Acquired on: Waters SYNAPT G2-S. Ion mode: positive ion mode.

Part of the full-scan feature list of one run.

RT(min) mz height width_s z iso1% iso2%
3.40 215.143 3.7e2 40 - - -
3.40 236.168 3.2e2 36 - - -
3.46 332.241 9.0e2 12 - - -
3.46 414.271 6.0e2 40 - - -
3.53 455.225 1.3e3 40 - - -
3.53 233.154 6.5e2 61 - - -
3.53 325.057 4.1e2 196 - - -
3.53 282.221 3.7e2 60 - - -
3.59 239.126 1.3e3 23 - - -
3.59 309.168 7.6e2 28 - - -
3.59 309.086 5.3e2 16 - - -
3.59 214.918 5.1e2 31 - - -
3.59 235.134 4.8e2 56 - - -
3.59 101.940 4.5e2 61 - - -
3.59 286.921 3.7e2 143 - - -
3.59 453.173 3.6e2 56 - - -
3.59 153.128 2.2e2 41 - - -
3.67 401.115 1.2e3 25 - - -
3.67 149.060 1.2e3 21 - - -
3.67 271.152 9.9e2 28 - - -
3.67 195.101 7.2e2 33 - - -
3.67 357.152 5.1e2 25 - - -
3.67 279.865 2.1e2 28 - - -
3.73 365.122 1.4e3 28 - - -
3.73 231.136 1.3e3 25 - - -
3.73 316.212 1.1e3 20 - - -
3.73 379.101 7.3e2 44 - - -
3.81 209.154 9.6e2 28 - - -
3.81 179.064 9.6e2 20 - - -
3.81 173.079 8.6e2 84 - - -
3.81 401.143 7.6e2 36 - - -
3.81 394.197 6.7e2 20 - - -
3.81 309.937 5.0e2 151 - - -
3.86 165.055 1.3e3 16 - - -
3.86 223.096 1.2e3 20 - - -
3.86 161.096 8.1e2 16 - - -
3.86 387.158 5.0e2 25 - - -
3.86 135.992 4.7e2 148 - - -
3.86 507.238 4.6e2 15 - - -
3.86 317.120 3.1e2 61 - - -
3.86 222.960 2.7e2 41 - - -
3.86 159.080 2.3e2 23 - - -
3.86 152.986 2.2e2 31 - - -
3.92 249.111 1.4e3 43 - - -
3.92 167.107 1.3e3 20 - - -
3.92 159.957 1.1e3 91 - - -
3.92 405.114 1.0e3 28 - - -
3.92 408.136 7.0e2 23 - - -
4.00 273.113 4.2e2 61 - - -
4.06 199.181 1.2e3 20 - - -
4.06 193.917 3.6e2 76 - - -
4.06 197.909 3.3e2 41 - - -
4.14 399.163 1.1e3 16 - - -
4.14 469.204 5.6e2 49 - - -
4.14 523.251 3.5e2 20 - - -
4.19 326.195 1.4e3 13 - - -
4.19 476.187 1.3e3 16 - - -
4.19 278.175 1.2e3 20 - - -
4.19 257.136 7.8e2 16 - - -
4.19 153.067 3.7e2 112 - - -
4.27 156.043 5.5e2 112 - - -
4.33 285.185 8.0e2 40 - - -
4.33 221.115 7.7e2 41 - - -
4.33 143.958 2.3e2 23 - - -
4.39 413.143 8.1e2 28 - - -
4.39 309.179 5.7e2 88 - - -
4.39 245.154 3.3e2 44 - - -
4.39 279.158 2.7e2 28 - - -
4.47 147.117 1.4e3 25 - - -
4.47 205.122 1.4e3 28 - - -
4.47 133.101 1.3e3 20 - - -
4.47 131.086 1.3e3 13 - - -
4.47 128.062 1.3e3 28 - - -
4.47 132.081 1.1e3 44 - - -
4.47 211.112 1.1e3 17 - - -
4.47 141.070 1.1e3 20 - - -
4.47 119.086 1.1e3 17 - - -
4.47 189.128 1.1e3 20 - - -
4.47 109.102 1.0e3 44 - - -
4.47 183.118 1.0e3 25 - - -
4.47 157.102 9.3e2 36 - - -
4.47 235.096 7.5e2 44 - - -
4.47 171.117 7.2e2 25 - - -
4.47 155.086 7.1e2 23 - - -
4.47 175.148 6.2e2 32 - - -
4.47 207.138 6.1e2 32 - - -
4.47 117.070 6.0e2 77 - - -
4.47 145.065 6.0e2 41 - - -
4.47 203.144 5.6e2 32 - - -
4.47 217.122 5.2e2 32 - - -
4.47 229.155 4.8e2 68 - - -
4.47 113.940 4.6e2 40 - - -
4.47 170.061 3.8e2 28 - - -
4.47 185.134 3.2e2 28 - - -
4.53 414.270 6.7e2 56 - - -
4.53 131.951 6.3e2 217 - - -
4.53 251.093 5.7e2 28 - - -
4.53 154.967 5.7e2 36 - - -
4.53 320.071 3.9e2 28 - - -
4.53 353.159 3.2e2 36 - - -
4.61 137.060 1.0e3 28 - - -
4.61 453.208 9.3e2 36 - - -
4.66 233.153 6.1e2 56 - - -
4.74 235.132 9.4e2 15 - - -
4.74 191.144 8.6e2 33 - - -
4.74 309.084 5.9e2 28 - - -
4.74 137.964 3.0e2 48 - - -
4.74 123.117 1.9e2 23 - - -
4.74 183.064 1.8e2 33 - - -
4.80 457.202 1.0e3 28 - - -
4.80 223.169 7.9e2 40 - - -
4.80 277.145 1.9e2 36 - - -
4.86 167.917 1.0e3 64 - - -
4.86 356.243 8.2e2 20 - - -
4.86 209.928 7.4e2 148 - - -
4.86 184.886 7.3e2 80 - - -
4.86 192.949 7.2e2 196 - - -
4.86 196.914 5.7e2 104 - - -
4.86 117.960 4.0e2 116 - - -
4.86 286.917 3.4e2 36 - - -
4.86 280.097 2.2e2 43 - - -
4.94 250.900 8.4e2 152 - - -
4.94 308.152 7.4e2 20 - - -
4.94 411.199 4.8e2 51 - - -
4.94 187.126 4.3e2 36 - - -
4.94 486.232 3.3e2 28 - - -
4.94 236.170 3.2e2 31 - - -
4.94 279.864 2.9e2 64 - - -
4.94 177.958 2.8e2 100 - - -
4.94 102.955 2.6e2 67 - - -
4.94 265.109 2.4e2 24 - - -
4.94 186.957 2.3e2 28 - - -
4.99 413.139 1.1e3 16 - - -
4.99 214.918 4.5e2 76 - - -
4.99 288.922 4.4e2 48 - - -
4.99 149.023 2.0e2 36 - - -
5.07 141.959 1.4e3 237 - - -
5.07 236.939 1.3e3 84 - - -
5.07 203.070 1.2e3 13 - - -
5.07 209.940 7.9e2 71 - - -
5.07 149.096 7.6e2 24 - - -
5.07 307.860 4.5e2 115 - - -
5.07 149.906 2.5e2 64 - - -
5.07 182.962 2.4e2 33 - - -
5.13 117.935 1.1e3 108 - - -
5.13 144.992 7.3e2 109 - - -
5.13 517.068 5.6e2 24 - - -
5.13 455.186 5.4e2 24 - - -
5.13 245.118 5.3e2 35 - - -
5.13 179.035 4.6e2 36 - - -
5.13 309.082 4.4e2 44 - - -
5.13 247.893 4.2e2 80 - - -
5.13 194.928 3.9e2 52 - - -
5.13 213.923 3.8e2 108 - - -
5.13 346.182 3.3e2 28 - - -
5.21 385.145 1.3e3 28 - - -
5.21 130.967 9.4e2 188 - - -
5.21 114.971 8.8e2 115 - - -
5.21 177.054 7.5e2 15 - - -
5.21 135.043 4.9e2 41 - - -
5.21 193.917 4.7e2 59 - - -
5.21 269.910 4.6e2 84 - - -
5.21 449.141 2.2e2 39 - - -
5.21 133.912 2.0e2 36 - - -
5.21 210.940 2.0e2 33 - - -
5.26 473.238 1.4e3 12 - - -
5.26 245.894 1.3e3 76 - - -
5.26 158.962 1.0e3 125 - - -
5.26 142.966 9.6e2 121 - - -
5.26 223.907 9.3e2 148 - - -
5.26 220.935 4.1e2 33 - - -
5.26 409.177 3.5e2 36 - - -
5.26 116.951 3.0e2 128 - - -
5.32 383.131 1.1e3 28 - - -
5.32 168.102 7.4e2 33 - - -
5.32 179.917 5.7e2 64 - - -
5.32 108.081 4.9e2 28 - - -
5.32 138.990 4.2e2 64 - - -
5.32 357.841 3.5e2 59 - - -
5.32 279.865 2.8e2 20 - - -
5.32 223.133 2.2e2 20 - - -
5.32 193.930 1.8e2 41 - - -
5.40 345.178 1.4e3 36 - - -
5.40 208.944 1.2e3 80 - - -
5.40 181.933 8.2e2 104 - - -
5.40 223.092 4.9e2 44 - - -
5.40 264.933 2.1e2 28 - - -
5.46 237.935 6.3e2 156 - - -
5.46 239.060 5.5e2 28 - - -
5.46 309.179 4.6e2 48 - - -
5.46 116.976 3.9e2 115 - - -
5.46 227.885 3.2e2 44 - - -
5.46 248.958 2.9e2 28 - - -
5.53 407.130 1.1e3 20 - - -
5.53 112.956 1.0e3 208 - - -
5.53 331.208 6.0e2 21 - - -
5.53 222.960 3.2e2 64 - - -
5.53 287.917 2.9e2 59 - - -
5.53 290.858 2.7e2 67 - - -
5.53 288.103 2.4e2 67 - - -
